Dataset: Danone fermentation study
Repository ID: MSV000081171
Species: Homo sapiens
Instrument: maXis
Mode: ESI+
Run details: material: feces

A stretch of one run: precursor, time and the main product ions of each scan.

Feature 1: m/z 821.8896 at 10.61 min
mass  Int. (%)
821.886  100
226.950  26
158.964  24
819.925  14
362.928  12
786.041  10
820.218  10
818.556  10
706.138  9
567.434  8
819.819  8
706.487  8
771.452  7
818.952  7
411.008  7
786.493  7
243.947  7
820.037  6
785.521  6
803.254  6
427.138  6
818.142  6

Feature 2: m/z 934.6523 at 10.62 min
mass  Int. (%)
226.950  100
866.672  84
930.621  60
931.129  57
931.641  47
867.673  39
868.681  27
158.965  25
931.577  22
634.865  18
932.646  16
702.872  15
294.942  14
932.140  14
227.950  13
362.928  13
566.881  13
273.100  12
90.974  12
430.904  11
931.047  11
320.865  10

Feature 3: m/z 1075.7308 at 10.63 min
mass  Int. (%)
1075.737  100
226.951  65
1048.234  32
1047.731  28
362.925  25
430.920  18
1048.739  13
906.821  12
702.862  11
498.900  11
838.827  10
770.839  9
867.659  7
566.909  6
771.868  5
1073.282  5
464.903  5
756.878  5
1046.729  5
431.914  5
1047.212  5
868.676  5

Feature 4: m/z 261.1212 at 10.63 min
mass  Int. (%)
90.978  100
161.099  52
206.116  50
116.973  47
92.986  32
133.098  32
164.108  26
165.086  26

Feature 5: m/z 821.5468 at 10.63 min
mass  Int. (%)
821.556  100
226.951  38
706.811  26
806.544  22
158.966  21
819.572  20
806.879  19
164.143  15
800.181  15
818.561  15
90.978  14
380.938  14
819.907  14
802.899  13
724.465  13
817.433  13
817.565  12
243.942  12
447.904  11
787.230  11
173.109  10
706.482  10

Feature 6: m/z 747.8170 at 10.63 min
mass  Int. (%)
226.952  100
725.496  92
706.147  88
706.482  80
724.828  51
706.824  46
744.499  43
709.382  40
726.168  37
725.148  37
744.836  36
745.506  28
725.831  28
200.952  27
707.159  20
437.192  19
447.912  17
744.159  16
745.598  16
447.300  15
430.918  15
726.481  15

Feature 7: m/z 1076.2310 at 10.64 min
mass  Int. (%)
1076.228  100
226.951  81
1047.725  47
1048.230  35
362.929  29
430.913  24
770.849  22
294.938  15
265.966  13
1049.224  12
1047.208  10
1048.732  10
1046.714  10
1074.450  9
1048.802  9
634.882  8
1074.174  7
625.145  7
313.061  7
1054.709  7
453.444  7
941.912  6

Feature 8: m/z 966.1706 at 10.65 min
mass  Int. (%)
226.950  100
966.163  90
362.926  27
420.887  21
498.905  21
963.188  18
942.653  15
158.965  14
90.977  13
639.666  12
943.165  12
698.097  11
891.548  10
324.897  10
913.452  10
373.107  10
561.394  10
582.879  9
725.484  9
337.062  9
760.826  9
825.300  9

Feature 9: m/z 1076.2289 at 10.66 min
mass  Int. (%)
1076.236  100
226.954  20
1047.732  19
1048.236  12
1048.746  7
362.926  7
158.967  5
430.909  5
498.904  4
1073.737  4
294.938  4
770.875  4
838.833  4
566.880  4
634.880  4
90.979  4
702.865  4
1071.731  3
443.134  3
1053.781  3
1049.750  3
840.848  3

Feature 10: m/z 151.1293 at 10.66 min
mass  Int. (%)
151.131  100
135.105  80
134.096  13
136.108  10
120.081  4

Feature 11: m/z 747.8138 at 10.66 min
mass  Int. (%)
725.499  100
725.834  99
725.153  96
724.818  81
706.490  75
706.152  61
226.955  46
726.166  44
744.509  28
744.831  27
200.955  25
362.930  17
227.957  16
707.166  15
709.369  15
270.981  15
701.473  14
726.499  14
745.476  14
217.108  14
743.520  14
744.884  14

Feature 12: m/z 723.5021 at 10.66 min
mass  Int. (%)
706.158  100
685.438  74
706.484  56
686.440  43
706.841  19
721.512  18
226.955  15
447.911  11
709.484  9
680.243  8
87.043  8
720.489  7
720.605  7
243.937  7
720.835  7
588.400  6
719.831  6
